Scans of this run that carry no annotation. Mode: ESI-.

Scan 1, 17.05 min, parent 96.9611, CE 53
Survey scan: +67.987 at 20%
m/z 54.083 intensiteit 5
m/z 67.947 intensiteit 6
m/z 68.980 intensiteit 6
m/z 78.959 intensiteit 99
m/z 79.958 intensiteit 34
m/z 88.023 intensiteit 6
m/z 91.993 intensiteit 6
m/z 96.961 intensiteit 100

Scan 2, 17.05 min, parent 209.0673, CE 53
m/z 62.054 intensiteit 100
m/z 67.042 intensiteit 80
m/z 77.112 intensiteit 94
m/z 88.108 intensiteit 88

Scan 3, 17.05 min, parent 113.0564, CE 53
m/z 68.996 intensiteit 100
m/z 100.916 intensiteit 2
m/z 113.057 intensiteit 5

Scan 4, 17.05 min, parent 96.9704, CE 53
m/z 59.076 intensiteit 5
m/z 78.959 intensiteit 100
m/z 79.958 intensiteit 37

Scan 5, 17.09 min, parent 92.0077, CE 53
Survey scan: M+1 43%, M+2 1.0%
m/z 51.175 intensiteit 75
m/z 61.644 intensiteit 100
m/z 69.075 intensiteit 95
m/z 86.108 intensiteit 83

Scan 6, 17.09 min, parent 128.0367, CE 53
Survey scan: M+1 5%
m/z 56.263 intensiteit 5
m/z 60.509 intensiteit 4
m/z 65.080 intensiteit 5
m/z 65.695 intensiteit 4
m/z 66.220 intensiteit 4
m/z 75.748 intensiteit 5
m/z 78.827 intensiteit 4
m/z 85.333 intensiteit 4
m/z 89.756 intensiteit 5
m/z 128.037 intensiteit 100

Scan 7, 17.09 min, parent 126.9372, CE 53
m/z 53.253 intensiteit 10
m/z 69.380 intensiteit 10
m/z 73.172 intensiteit 10
m/z 80.350 intensiteit 11
m/z 82.947 intensiteit 100
m/z 91.990 intensiteit 15
m/z 117.387 intensiteit 14

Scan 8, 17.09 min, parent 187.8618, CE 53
m/z 53.013 intensiteit 9
m/z 61.988 intensiteit 100
m/z 62.891 intensiteit 8
m/z 141.869 intensiteit 64
m/z 159.880 intensiteit 45
m/z 187.863 intensiteit 17

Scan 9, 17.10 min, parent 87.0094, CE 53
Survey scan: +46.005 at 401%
m/z 76.746 intensiteit 100
m/z 80.041 intensiteit 93

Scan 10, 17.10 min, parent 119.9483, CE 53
m/z 53.734 intensiteit 7
m/z 57.737 intensiteit 7
m/z 60.990 intensiteit 7
m/z 61.988 intensiteit 100
m/z 63.556 intensiteit 7
m/z 64.467 intensiteit 7
m/z 80.753 intensiteit 9
m/z 91.993 intensiteit 15

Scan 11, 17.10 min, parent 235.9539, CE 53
m/z 61.988 intensiteit 100
m/z 66.146 intensiteit 6
m/z 66.355 intensiteit 6
m/z 66.550 intensiteit 6
m/z 67.607 intensiteit 6
m/z 112.275 intensiteit 6
m/z 120.222 intensiteit 8

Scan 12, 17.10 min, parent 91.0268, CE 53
m/z 55.951 intensiteit 75
m/z 65.472 intensiteit 100
m/z 72.270 intensiteit 89
m/z 76.867 intensiteit 77
m/z 79.239 intensiteit 88
m/z 83.021 intensiteit 95

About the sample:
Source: Mus musculus
Instrument: Thermo Q Exactive Orbitrap
Treatment: vehicle (saline)
Time: 4 h after injection
Material: duodenum intestinal content
Run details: chromatography: HILIC; Merck SeQuant ZIC-HILIC (150 x 2.1 mm, 5 µm); treatment group: Vehicle; sample source: Intestinal content
Project: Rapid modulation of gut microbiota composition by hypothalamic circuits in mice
